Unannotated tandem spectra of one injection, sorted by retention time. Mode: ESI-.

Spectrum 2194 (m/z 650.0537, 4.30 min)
mass  Relative intensity
63.8932  4
213.0145  21
399.1682  3
435.0238  12
436.0285  13
650.0508  100

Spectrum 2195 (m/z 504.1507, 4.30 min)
mass  Relative intensity
56.0686  2
115.9595  2
125.8726  57
126.8804  29
127.8697  5
141.8679  7
148.8769  2
155.8833  8
157.8628  15
159.8785  2
160.8928  5
161.8939  7
162.8391  2
168.8913  7
181.8015  2
200.1991  3
223.1884  2
307.2655  4
395.1045  5
431.1222  100
472.1259  4

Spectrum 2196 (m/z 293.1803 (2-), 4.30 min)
mass  Relative intensity
96.9592  50
215.2837  5
252.9906  1
272.9981  2
293.1800  100

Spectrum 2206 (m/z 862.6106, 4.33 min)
mass  Relative intensity
196.2091  52
213.0153  100
654.7859  55
661.2374  59
821.5202  55

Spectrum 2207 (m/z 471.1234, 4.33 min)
mass  Relative intensity
69.9394  3
103.0537  4
103.1233  3
143.8893  8
144.8971  7
159.8931  21
160.8922  100
182.8096  3
201.8971  4
312.9553  3
411.0029  4
444.9882  3
445.7740  4
451.0204  12
471.1241  56

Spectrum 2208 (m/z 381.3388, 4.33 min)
mass  Relative intensity
57.0333  1
96.9591  7
154.0531  1
171.8238  1
208.0754  2
219.0033  4
240.0663  1
285.0148  1
291.8640  1
301.7000  1
312.9940  1
340.9860  2
360.9918  1
381.3382  100

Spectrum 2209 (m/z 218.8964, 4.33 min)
mass  Relative intensity
58.9666  2
64.9666  2
64.9715  2
115.0462  2
125.8726  4
132.9901  3
154.9921  2
158.8917  2
160.8417  100
170.9878  5
174.9896  13
175.0371  5
178.9929  9
190.9923  6
198.9814  7
198.9998  13
201.8354  4
201.8793  3

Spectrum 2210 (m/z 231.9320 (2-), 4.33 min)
mass  Relative intensity
60.5853  12
84.9377  28
85.9455  11
99.9248  100
100.9327  40
115.9199  69
116.9278  46
127.8696  79
128.8783  10
129.9358  38
142.9436  35
143.9515  51
144.9230  33
147.9466  14
157.9316  12
159.8594  27
160.0453  9
175.9416  98
186.9340  45
187.9418  58
218.6690  31
218.9242  12

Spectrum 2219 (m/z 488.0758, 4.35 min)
mass  Relative intensity
125.8723  4
160.8416  100
215.1621  5
453.1042  3
488.0755  22

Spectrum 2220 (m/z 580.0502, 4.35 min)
mass  Relative intensity
160.8408  1
176.0260  1
218.9910  2
219.0160  2
224.0692  1
232.1228  1
245.8726  1
295.2651  3
367.0357  10
470.0497  1
491.0473  1
554.0849  1
559.0407  1
560.0455  2
580.0504  100

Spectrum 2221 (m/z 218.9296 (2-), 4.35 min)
mass  Relative intensity
60.9307  4
129.8665  4
132.9901  4
154.9922  2
160.8416  100
170.9868  5
174.9900  14
175.0372  3
178.9926  9
179.0119  2
184.8765  3
190.9920  5
195.2272  2
198.9825  8
198.9994  9
201.8351  6
201.8799  2
202.8857  3
215.0241  8
215.0505  20

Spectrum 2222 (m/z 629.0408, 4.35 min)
mass  Relative intensity
60.9298  4
85.1168  2
212.8371  2
215.0314  30
301.7037  4
327.8260  2
415.0209  2
416.0278  2
605.6017  2
609.0298  3
629.0394  100

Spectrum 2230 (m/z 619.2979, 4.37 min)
mass  Relative intensity
78.9582  51
138.8580  2
145.0055  5
194.0838  2
205.1595  7
267.1158  19
269.0356  2
285.1270  4
351.1739  59
456.8825  2
619.2977  100

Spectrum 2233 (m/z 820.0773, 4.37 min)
mass  Relative intensity
60.9271  45
98.0566  18
130.9079  16
136.8917  17
697.3206  19
707.3937  18
820.0757  100

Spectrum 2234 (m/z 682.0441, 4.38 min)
mass  Relative intensity
60.9241  13
88.0206  4
107.0507  4
143.0106  15
176.9504  4
213.0146  34
453.0334  100
502.1487  5
593.3718  4
650.0504  8
682.0424  52

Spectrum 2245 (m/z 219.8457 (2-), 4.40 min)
mass  Relative intensity
60.9275  1
125.8726  1
129.8662  1
143.8980  1
160.8416  26
184.8763  1
201.8347  3
201.8791  1
202.8873  2
219.8455  100
237.8559  1

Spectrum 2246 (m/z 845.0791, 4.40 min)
mass  Relative intensity
60.9239  89
68.9209  48
92.1229  33
267.7655  42
608.5108  42
702.3220  55
845.0786  100

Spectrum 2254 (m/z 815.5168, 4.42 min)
mass  Relative intensity
65.0348  8
82.9236  7
96.9591  10
158.1560  7
218.9081  11
218.9326  21
257.2285  22
301.2178  89
513.2894  32
795.4799  8
815.5161  100

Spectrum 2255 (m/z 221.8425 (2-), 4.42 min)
mass  Relative intensity
154.9916  1
161.8938  1
162.8386  29
176.8366  2
184.8760  1
186.8723  1
194.0419  1
201.8802  1
202.8872  1
203.8318  2
203.8756  1
204.8829  1
218.9073  1
221.8426  100

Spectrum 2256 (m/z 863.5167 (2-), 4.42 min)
mass  Relative intensity
153.3326  12
157.3480  9
158.5709  10
165.2392  8
215.9373  100
290.9608  9
435.0195  23

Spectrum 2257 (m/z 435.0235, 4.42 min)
mass  Relative intensity
78.9582  1
124.0066  1
138.8460  1
152.9951  3
327.0031  2
347.0107  2
367.0190  1
374.9882  1
395.0079  2
415.0125  2
435.0233  100

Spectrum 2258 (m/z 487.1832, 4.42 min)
mass  Relative intensity
73.0397  14
125.8726  3
126.8809  2
158.8466  7
160.8416  100
259.1067  21
406.9975  3
446.9912  2
453.1056  3
487.1866  15

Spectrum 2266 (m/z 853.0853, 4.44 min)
mass  Relative intensity
213.0151  18
218.0982  24
218.1247  37
248.9967  10
301.7001  12
410.0081  11
853.0901  100

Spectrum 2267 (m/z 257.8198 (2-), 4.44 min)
mass  Relative intensity
203.8320  2
215.8311  4
219.8456  46
221.8425  100
257.8195  3

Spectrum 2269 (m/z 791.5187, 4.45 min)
mass  Relative intensity
60.9277  51
90.9935  19
96.9593  25
102.9303  23
211.0540  22
235.9145  19
248.7298  22
277.2179  69
279.2339  33
349.3763  17
513.2905  35
561.9850  23
572.5159  20
702.0257  42
791.5082  100

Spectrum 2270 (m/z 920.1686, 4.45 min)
mass  Relative intensity
433.0869  51
460.3829  55
701.4710  60
702.1313  100
920.1640  75

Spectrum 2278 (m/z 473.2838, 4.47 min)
mass  Relative intensity
51.0695  2
60.9289  6
125.8719  4
162.8931  6
205.1595  3
247.7913  2
371.4192  3
392.9838  3
432.9666  3
473.2834  100

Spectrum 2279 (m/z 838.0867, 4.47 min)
mass  Relative intensity
60.5776  52
70.8569  27
93.1697  27
96.3081  29
112.1816  28
123.6936  29
143.5819  30
219.0774  100
410.1914  29
838.0838  73

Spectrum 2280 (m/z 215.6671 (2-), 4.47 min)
mass  Relative intensity
60.8972  5
122.8933  2
125.8725  100
126.8801  8
153.1273  2
157.8626  33
166.9919  6
170.8704  5
194.9872  7
195.0059  3
197.1178  2

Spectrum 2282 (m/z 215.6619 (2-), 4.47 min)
mass  Relative intensity
122.8932  3
125.8724  100
126.8805  8
127.8693  3
153.1285  2
157.8625  32
166.9923  4
170.8701  4
194.9878  7
195.0065  2
197.1186  2
219.0755  8

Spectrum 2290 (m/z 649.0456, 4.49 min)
mass  Relative intensity
131.0720  1
213.0140  2
215.7474  2
347.0135  1
367.0178  1
387.0271  2
435.0227  14
580.0559  2
629.0389  3
649.0460  100

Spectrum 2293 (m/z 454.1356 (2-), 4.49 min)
mass  Relative intensity
57.7599  3
60.6053  4
72.0090  3
125.8724  47
126.8802  21
127.8705  3
141.8677  9
155.8830  5
157.8633  11
159.8787  4
168.8913  10
185.1104  3
218.1443  12
218.1701  6
255.2365  4
286.4297  3
286.4717  3
293.9019  3
381.1069  100

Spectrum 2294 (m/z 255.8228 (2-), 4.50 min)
mass  Relative intensity
201.8345  2
219.8455  100

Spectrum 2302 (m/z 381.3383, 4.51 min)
mass  Relative intensity
60.9282  2
96.9591  4
107.1150  1
125.8723  2
126.8806  7
128.8771  1
154.0530  2
206.1154  1
208.0761  2
240.0659  2
301.7063  1
312.8460  1
320.9978  1
321.3164  1
340.9818  3
361.0012  2
381.3383  100

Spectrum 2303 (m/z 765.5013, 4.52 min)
mass  Relative intensity
71.9689  12
216.0845  26
216.1095  100
251.2020  79
403.8146  14
446.7857  12
517.1658  14
765.4994  40

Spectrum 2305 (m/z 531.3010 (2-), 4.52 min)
mass  Relative intensity
60.5886  7
96.9592  8
110.3421  3
125.8725  7
126.8803  5
127.1739  4
127.8700  5
128.8771  4
135.0304  6
169.6217  4
180.0504  4
196.1962  4
218.6781  18
250.0546  4
458.1392  14
459.1353  9
472.0323  5
531.3011  100

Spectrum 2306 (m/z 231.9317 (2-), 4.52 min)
mass  Relative intensity
60.5877  9
84.9378  30
85.9456  12
99.9249  100
100.9328  42
113.9406  12
115.9198  71
116.9277  54
127.8695  61
129.9358  39
142.9436  41
143.9516  52
144.9232  25
147.9466  16
157.9308  14
159.8599  23
175.9413  99
181.8974  25
186.9341  61
187.9420  71
218.6609  37
218.9243  10

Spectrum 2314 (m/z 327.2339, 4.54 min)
mass  Relative intensity
59.0128  30
99.9249  10
115.9199  5
116.9278  15
121.1011  4
175.1489  7
189.1666  5
229.1967  14
238.9913  5
240.9883  7
278.9877  5
283.2437  46
286.9922  26
307.0013  52
308.0011  4
309.2433  6
322.1735  5
327.2310  100

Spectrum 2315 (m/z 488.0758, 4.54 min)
mass  Relative intensity
73.0399  3
125.8727  3
126.8803  3
160.8416  100
215.1768  13
259.1075  3
429.1077  2
453.1060  3
488.0781  19

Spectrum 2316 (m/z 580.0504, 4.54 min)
mass  Relative intensity
60.9315  2
215.0339  10
215.0603  3
301.7032  2
367.0354  9
481.5812  1
491.0485  2
559.0363  2
560.0430  2
562.0344  1
580.0500  100

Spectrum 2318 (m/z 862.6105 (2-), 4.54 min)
mass  Relative intensity
60.9252  73
62.3350  31
74.3175  38
89.4904  34
136.1006  31
213.0149  90
273.2118  34
301.6569  100
349.6093  32
559.1225  35
702.7515  68

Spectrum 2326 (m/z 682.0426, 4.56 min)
mass  Relative intensity
60.9265  9
60.9298  9
68.0384  4
143.0111  18
144.0489  5
213.0147  36
239.0114  5
301.7061  9
407.9572  4
452.9650  4
453.0332  100
597.8991  5
650.0490  9
682.0433  52

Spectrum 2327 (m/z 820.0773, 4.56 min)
mass  Relative intensity
82.0717  6
144.0023  6
175.8658  8
215.2072  100
700.9070  8
820.0773  62

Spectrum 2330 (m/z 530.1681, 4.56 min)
mass  Relative intensity
63.0665  3
125.8725  54
126.8803  23
127.8700  7
128.8776  4
132.9879  3
141.8676  8
155.8833  6
157.8622  15
159.8793  5
162.8393  3
168.8917  8
174.1557  3
187.1633  3
273.9691  3
301.7026  7
411.4871  3
457.1378  100
521.4107  3

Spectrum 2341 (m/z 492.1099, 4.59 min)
mass  Relative intensity
65.0328  4
78.9581  17
125.8728  14
127.8698  20
128.8770  6
143.8644  6
159.8600  7
162.8388  18
164.8355  100
168.0429  6
184.8770  9
202.8437  7
202.8869  10
220.8535  54
270.3258  4
295.2638  38
315.3838  5
381.1067  25
383.1028  48
419.1182  8
433.1036  6
456.1327  52

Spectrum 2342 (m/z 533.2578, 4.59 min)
mass  Relative intensity
73.8886  5
82.0847  5
97.8673  5
125.8730  6
126.8471  5
127.8694  16
128.8768  9
150.9558  5
215.0051  7
301.7040  11
404.9759  5
454.5544  7
460.1376  32
474.2437  100
489.2668  52

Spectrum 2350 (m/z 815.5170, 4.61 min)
mass  Relative intensity
69.0164  12
117.0361  15
218.9759  61
257.2291  27
281.2484  16
301.2178  93
513.2905  23
815.5135  100

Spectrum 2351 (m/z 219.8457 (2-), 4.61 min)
mass  Relative intensity
60.7051  1
129.8665  1
159.8930  1
160.8416  20
166.8659  1
184.8762  1
201.8348  2
201.8790  1
202.8871  1
216.3922  1
216.4190  1
219.8455  100

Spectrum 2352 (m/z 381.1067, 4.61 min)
mass  Relative intensity
96.9594  5
125.8724  20
126.8803  56
154.0521  1
157.8615  2
208.0731  2
240.0635  2
255.2325  2
320.9940  1
340.9796  4
360.9921  3
381.1035  100

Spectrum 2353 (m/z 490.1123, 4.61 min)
mass  Relative intensity
60.9325  3
99.9247  2
125.8722  18
126.8803  6
127.8693  3
128.8771  4
141.8675  4
155.8830  3
157.8624  5
160.8415  5
162.8386  100
168.8904  3
204.8837  2
301.7116  3
381.1064  46
431.1018  7
454.1376  8
475.2459  3

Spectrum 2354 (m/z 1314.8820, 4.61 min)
mass  Relative intensity
96.9583  9
138.9843  7
198.0750  8
277.2173  93
513.2927  19
669.6091  11
706.8238  15
791.5153  100
1023.8177  9

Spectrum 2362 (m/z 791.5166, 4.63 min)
mass  Relative intensity
60.9289  5
96.9591  5
118.0514  3
277.2180  100
301.7059  9
513.2908  12
702.1918  6
743.6575  3
791.5147  53

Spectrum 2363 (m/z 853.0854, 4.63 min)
mass  Relative intensity
60.9267  25
60.9302  15
97.9382  12
213.0147  30
702.2728  22
853.0942  100

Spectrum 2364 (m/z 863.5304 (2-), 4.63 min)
mass  Relative intensity
135.6127  9
175.3967  11
202.2437  9
215.8240  100
286.5559  8
313.0072  10
327.0073  10
336.3782  8
387.0239  11
435.0194  28
486.2403  10
580.0514  14

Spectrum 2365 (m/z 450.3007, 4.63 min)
mass  Relative intensity
78.9581  73
92.0881  3
140.0111  50
146.8678  14
152.9945  5
162.8932  8
164.8951  5
196.0379  65
253.2542  50
389.2463  10
410.9954  7
430.0105  3
431.0100  4
435.4070  3
450.3000  100

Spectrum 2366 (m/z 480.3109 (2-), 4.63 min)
mass  Relative intensity
52.9003  2
52.9724  2
60.7869  5
68.6345  2
78.9581  29
140.0113  3
140.0229  2
152.9960  5
168.0427  8
196.0382  7
202.0983  2
215.6005  5
215.6259  23
224.0696  3
255.2339  10
283.2648  100
391.2628  4
407.1064  4
419.3044  2
440.9987  3
459.9903  2
461.0031  8

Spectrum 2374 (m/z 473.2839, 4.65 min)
mass  Relative intensity
87.0075  1
125.8726  7
149.0965  2
157.8625  2
160.8411  1
160.8933  1
162.8377  1
190.9647  1
205.1592  3
216.1320  10
216.9183  4
219.8467  1
234.9283  2
255.2330  2
311.2026  2
313.1826  1
323.1992  1
429.1059  4
432.9998  2
452.9777  1
457.2537  1
473.2840  100

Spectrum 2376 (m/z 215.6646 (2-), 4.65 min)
mass  Relative intensity
55.8577  3
59.0128  3
60.5740  3
60.5770  5
77.2709  2
122.8938  3
125.8725  100
126.8810  6
141.8844  3
153.1283  3
157.8626  31
159.0423  4
166.9928  8
170.8704  4
171.1012  4
182.8609  5
194.9884  13
195.0064  4
195.9920  3
197.1189  4
219.0751  9
219.1017  4

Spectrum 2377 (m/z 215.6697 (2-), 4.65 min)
mass  Relative intensity
51.2815  2
60.3782  2
60.9275  6
64.9758  2
69.1780  2
76.7751  2
122.8941  3
125.8724  100
126.8807  9
128.9959  2
153.1279  4
157.8628  30
159.0424  2
166.9913  5
170.8702  5
182.8605  4
194.9880  13
195.0065  4
197.1174  4

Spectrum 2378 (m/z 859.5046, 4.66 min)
mass  Relative intensity
60.9234  34
145.1092  18
227.0289  20
277.2189  100
301.7152  33
702.4329  33
791.5146  56

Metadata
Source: Danio rerio
Acquired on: Thermo Q Exactive HF-X Orbitrap
Preparation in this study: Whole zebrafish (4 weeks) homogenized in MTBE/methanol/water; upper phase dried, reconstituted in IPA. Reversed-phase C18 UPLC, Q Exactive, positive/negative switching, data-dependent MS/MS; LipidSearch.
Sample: material: muscle; genotype: wild type; method: reversed phase C18, positive/negative switching, lipidomics; time: 4 weeks; chromatography: Reversed phase; ACQUITY UPLC BEH C18 (100 x 2.1mm,1.7um)
Study: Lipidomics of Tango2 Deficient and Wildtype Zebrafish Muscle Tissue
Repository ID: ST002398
